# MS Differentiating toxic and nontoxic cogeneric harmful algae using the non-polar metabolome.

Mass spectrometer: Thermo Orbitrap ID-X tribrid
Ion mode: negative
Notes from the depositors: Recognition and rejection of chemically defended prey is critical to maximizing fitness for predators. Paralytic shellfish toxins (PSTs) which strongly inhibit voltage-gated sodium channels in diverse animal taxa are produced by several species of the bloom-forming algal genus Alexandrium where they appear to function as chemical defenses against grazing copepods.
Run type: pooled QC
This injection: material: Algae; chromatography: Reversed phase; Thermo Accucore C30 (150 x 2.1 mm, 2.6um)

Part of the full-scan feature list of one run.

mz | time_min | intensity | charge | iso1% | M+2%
844.608 | 5.14 | 2.4e5 | 1 | 52 | -
797.500 | 5.14 | 2.1e5 | 1 | 39 | -
789.625 | 5.14 | 1.7e5 | 1 | 45 | -
192.989 | 5.14 | 1.5e5 | - | - | -
308.998 | 5.15 | 1.5e5 | - | - | -
769.547 | 5.15 | 1.3e5 | 1 | 50 | -
774.465 | 5.16 | 2.0e5 | 1 | 51 | -
728.475 | 5.16 | 1.9e5 | 1 | 32 | -
650.458 | 5.16 | 1.7e5 | - | - | -
660.488 | 5.17 | 5.4e5 | 1 | 40 | -
805.668 | 5.18 | 3.7e5 | 1 | 53 | 25
1080.697 | 5.18 | 2.0e5 | 1 | 73 | 26
721.468 | 5.18 | 1.4e5 | - | - | -
855.559 | 5.18 | 1.2e5 | 1 | 57 | -
785.566 | 5.20 | 5.5e5 | 1 | 51 | 19
1227.670 | 5.20 | 4.7e5 | 1 | 73 | 31
753.555 | 5.20 | 2.1e5 | 1 | 47 | -
720.659 | 5.20 | 1.4e5 | - | - | -
831.572 | 5.20 | 1.3e5 | - | - | -
653.480 | 5.21 | 3.8e5 | 1 | 44 | -
695.503 | 5.21 | 3.5e5 | 1 | 41 | -
627.464 | 5.21 | 3.1e5 | 1 | 52 | -
853.554 | 5.21 | 1.7e5 | 1 | 46 | -
613.331 | 5.21 | 1.3e5 | 2 | 80 | -
584.525 | 5.22 | 5.6e5 | 1 | 38 | -
649.513 | 5.22 | 5.1e5 | 1 | 35 | -
686.503 | 5.22 | 1.8e5 | 1 | 44 | -
642.531 | 5.23 | 5.0e5 | 1 | 38 | 12
749.534 | 5.23 | 3.0e5 | 1 | 43 | -
511.485 | 5.23 | 1.7e5 | - | - | -
1086.648 | 5.23 | 1.3e5 | 1 | 68 | -
719.656 | 5.24 | 2.2e5 | - | - | -
731.594 | 5.24 | 1.8e5 | - | - | -
665.500 | 5.25 | 7.7e5 | 1 | 43 | 11
1253.974 | 5.25 | 7.7e5 | 1 | 72 | 31
1018.661 | 5.25 | 6.5e5 | 1 | 77 | 25
1066.655 | 5.25 | 6.5e5 | 1 | 62 | 22
571.497 | 5.25 | 3.5e5 | 1 | 27 | 31
1225.981 | 5.25 | 2.0e5 | 1 | 62 | -
537.490 | 5.25 | 1.7e5 | - | - | -
1279.973 | 5.25 | 3.6e5 | 1 | 87 | 38
940.645 | 5.25 | 2.2e5 | 1 | 52 | 37
983.539 | 5.25 | 2.0e5 | 1 | 56 | -
1252.977 | 5.25 | 1.8e5 | - | - | -
625.460 | 5.25 | 1.7e5 | - | - | -
855.636 | 5.25 | 1.6e5 | - | - | -
667.515 | 5.25 | 1.5e5 | - | - | -
891.600 | 5.25 | 1.3e5 | - | - | -
507.479 | 5.25 | 1.2e5 | - | - | -
844.571 | 5.25 | 1.2e5 | 1 | 72 | -
622.541 | 5.25 | 1.2e5 | - | - | -
1490.057 | 5.26 | 3.8e5 | 1 | 98 | 58
1626.108 | 5.26 | 2.0e5 | 1 | 108 | 56
736.535 | 5.27 | 4.8e5 | 1 | 41 | -
1859.203 | 5.27 | 1.9e5 | 1 | 165 | 107
1115.609 | 5.27 | 1.5e5 | 1 | 109 | 62
1177.724 | 5.27 | 1.3e5 | 1 | 78 | -
747.484 | 5.28 | 6.4e5 | 1 | 38 | 16
1577.079 | 5.28 | 4.5e5 | 1 | 107 | 73
658.518 | 5.28 | 4.0e5 | 1 | 47 | 25
173.435 | 5.28 | 2.4e5 | - | - | -
970.524 | 5.28 | 2.1e5 | - | - | -
1542.023 | 5.28 | 1.8e5 | 1 | 96 | -
997.519 | 5.28 | 1.7e5 | 1 | 83 | -
746.487 | 5.28 | 1.7e5 | - | - | -
969.557 | 5.28 | 1.4e5 | - | - | -
782.525 | 5.29 | 3.6e5 | 1 | 57 | -
764.581 | 5.29 | 2.9e5 | 1 | 39 | -
1699.092 | 5.29 | 1.5e5 | 1 | 129 | -
1027.494 | 5.29 | 1.5e5 | - | - | -
1684.081 | 5.29 | 1.4e5 | 1 | 117 | 82
1836.062 | 5.30 | 2.6e5 | 1 | 98 | 94
173.436 | 5.30 | 2.5e5 | - | - | -
1089.504 | 5.30 | 1.9e5 | - | - | -
1041.509 | 5.30 | 1.6e5 | 1 | 64 | -
1570.039 | 5.31 | 2.7e5 | 1 | 106 | 73
705.512 | 5.32 | 2.6e5 | - | - | -
1132.825 | 5.32 | 2.0e5 | 1 | 78 | -
1008.535 | 5.32 | 1.3e5 | 1 | 63 | -
1069.666 | 5.33 | 2.2e5 | - | - | -
1725.109 | 5.34 | 5.6e5 | 1 | 106 | 91
884.564 | 5.34 | 3.8e5 | 1 | 60 | -
1090.507 | 5.34 | 1.2e5 | - | - | -
1382.771 | 5.35 | 2.7e5 | 1 | 73 | 40
801.565 | 5.35 | 2.0e5 | 1 | 53 | -
1696.084 | 5.35 | 1.2e5 | 1 | 81 | -
1479.042 | 5.36 | 2.5e5 | 1 | 115 | 78
1517.059 | 5.36 | 2.0e5 | 1 | 122 | 74
706.515 | 5.36 | 2.0e5 | - | - | -
722.503 | 5.36 | 2.0e5 | 1 | 40 | -
628.552 | 5.36 | 1.4e5 | - | - | -
598.497 | 5.36 | 2.2e5 | 1 | 52 | 35
591.572 | 5.36 | 2.0e5 | - | - | -
676.513 | 5.36 | 2.0e5 | 1 | 44 | -
831.559 | 5.36 | 1.4e5 | - | - | -
900.658 | 5.37 | 6.5e5 | - | - | -
800.626 | 5.37 | 6.1e5 | 1 | 41 | -
905.652 | 5.37 | 5.6e5 | 1 | 57 | 20
775.558 | 5.37 | 4.5e5 | 1 | 45 | -
694.563 | 5.37 | 3.3e5 | 1 | 43 | -
560.481 | 5.37 | 2.4e5 | - | - | -
787.552 | 5.37 | 1.9e5 | 1 | 66 | -
694.524 | 5.37 | 1.6e5 | - | - | -
1353.008 | 5.37 | 1.5e5 | - | - | -
622.586 | 5.37 | 1.4e5 | - | - | -
720.659 | 5.37 | 1.3e5 | - | - | -
796.503 | 5.38 | 2.8e5 | - | - | -
1354.005 | 5.39 | 4.7e5 | 1 | 97 | 50
1380.004 | 5.39 | 2.5e5 | 1 | 91 | -
667.515 | 5.39 | 2.5e5 | 1 | 40 | -
1878.056 | 5.39 | 1.9e5 | 1 | 134 | -
691.515 | 5.39 | 1.4e5 | - | - | -
945.650 | 5.39 | 1.4e5 | - | - | -
799.483 | 5.40 | 4.7e5 | 1 | 61 | 16
481.427 | 5.40 | 4.6e5 | 1 | 36 | -
901.661 | 5.40 | 4.3e5 | 1 | 35 | -
1059.494 | 5.40 | 2.7e5 | 1 | 41 | -
1121.934 | 5.40 | 2.2e5 | 1 | 66 | -
923.506 | 5.40 | 1.4e5 | 1 | 80 | -
580.530 | 5.40 | 1.3e5 | - | - | -
616.507 | 5.40 | 1.3e5 | - | - | -
971.665 | 5.40 | 1.2e5 | 1 | 81 | -
991.505 | 5.41 | 5.6e5 | 1 | 63 | 18
1894.049 | 5.41 | 5.1e5 | 1 | 154 | -
1276.891 | 5.41 | 1.8e5 | 1 | 50 | -
1849.048 | 5.41 | 1.6e5 | 1 | 83 | -
1405.952 | 5.41 | 1.6e5 | 1 | 105 | 58
923.518 | 5.41 | 1.4e5 | 1 | 81 | -
255.233 | 5.41 | 1.4e5 | - | - | -
787.610 | 5.41 | 1.2e5 | - | - | -
869.561 | 5.42 | 6.1e5 | 1 | 60 | 16
959.496 | 5.42 | 5.1e5 | 1 | 75 | 37
1007.865 | 5.42 | 2.5e5 | 1 | 72 | -
168.836 | 5.42 | 1.9e5 | - | - | -
635.598 | 5.42 | 1.8e5 | - | - | -
929.493 | 5.42 | 1.8e5 | 1 | 74 | -
1083.501 | 5.42 | 1.7e5 | 1 | 93 | -
1609.049 | 5.42 | 1.7e5 | - | - | -
924.509 | 5.42 | 1.6e5 | - | - | -
172.830 | 5.42 | 1.3e5 | - | - | -
996.666 | 5.42 | 1.3e5 | - | - | -
947.678 | 5.42 | 1.2e5 | 1 | 86 | -
403.001 | 5.42 | 1.2e5 | - | - | -
1353.032 | 5.43 | 4.4e5 | 1 | 37 | -
719.656 | 5.43 | 2.1e5 | - | - | -
1727.104 | 5.43 | 1.8e5 | 1 | 56 | -
507.443 | 5.43 | 1.6e5 | - | - | -
1933.394 | 5.43 | 1.2e5 | 1 | 93 | -
1158.756 | 5.43 | 1.2e5 | - | - | -
791.545 | 5.44 | 6.8e5 | 1 | 58 | 41
915.552 | 5.44 | 2.4e5 | 1 | 52 | -
1013.514 | 5.44 | 1.6e5 | 1 | 72 | -
897.662 | 5.44 | 1.6e5 | 1 | 76 | -
691.500 | 5.44 | 1.5e5 | - | - | -
1305.900 | 5.44 | 1.4e5 | - | - | -
818.564 | 5.44 | 1.4e5 | - | - | -
1893.073 | 5.44 | 1.3e5 | - | - | -
1959.411 | 5.44 | 1.2e5 | - | - | -
691.599 | 5.45 | 6.9e5 | 1 | 43 | 12
913.534 | 5.45 | 3.8e5 | 1 | 74 | 25
1041.581 | 5.45 | 2.9e5 | 1 | 75 | 36
170.833 | 5.45 | 2.8e5 | - | - | -
704.493 | 5.45 | 1.7e5 | - | - | -
995.663 | 5.45 | 1.3e5 | - | - | -
367.358 | 5.46 | 3.5e5 | 1 | 28 | -
1157.752 | 5.46 | 1.7e5 | - | - | -
1634.066 | 5.46 | 1.6e5 | 1 | 140 | -
1289.905 | 5.47 | 7.9e5 | 1 | 106 | 34
1378.044 | 5.47 | 5.1e5 | 1 | 108 | 43
825.498 | 5.47 | 5.0e5 | 1 | 59 | 15
1352.029 | 5.47 | 4.1e5 | - | - | -
1033.881 | 5.47 | 3.6e5 | 1 | 64 | -
1380.021 | 5.47 | 1.9e5 | 1 | 109 | -
1306.902 | 5.47 | 1.4e5 | - | - | -
717.615 | 5.48 | 6.7e5 | 1 | 45 | 13
467.284 | 5.48 | 3.7e5 | 1 | 29 | -
159.975 | 5.48 | 2.0e5 | - | - | -
858.596 | 5.48 | 1.9e5 | 1 | 55 | -
1763.097 | 5.48 | 1.3e5 | 1 | 66 | -
887.626 | 5.48 | 1.3e5 | - | - | -
605.587 | 5.48 | 2.1e5 | 1 | 52 | -
523.511 | 5.48 | 1.2e5 | - | - | -
633.557 | 5.49 | 5.3e5 | 1 | 45 | 14
1273.874 | 5.49 | 3.9e5 | 1 | 102 | 58
1406.038 | 5.49 | 2.4e5 | 1 | 104 | 40
1618.038 | 5.49 | 1.7e5 | 1 | 135 | 82
954.515 | 5.49 | 1.7e5 | - | - | -
707.656 | 5.49 | 1.6e5 | 1 | 55 | -
577.520 | 5.49 | 1.5e5 | 1 | 47 | -
226.995 | 5.49 | 1.3e5 | - | - | -
521.495 | 5.49 | 1.3e5 | 1 | 47 | -
827.539 | 5.50 | 6.1e5 | 1 | 56 | 31
761.605 | 5.50 | 1.4e5 | - | - | -
823.515 | 5.51 | 3.5e5 | 1 | 49 | -
248.961 | 5.51 | 3.4e5 | - | - | -
880.579 | 5.51 | 2.0e5 | - | - | -
595.542 | 5.51 | 1.9e5 | 1 | 28 | -
593.082 | 5.51 | 1.2e5 | - | - | -
951.546 | 5.54 | 2.4e5 | - | - | -
952.550 | 5.56 | 3.1e5 | 1 | 42 | -
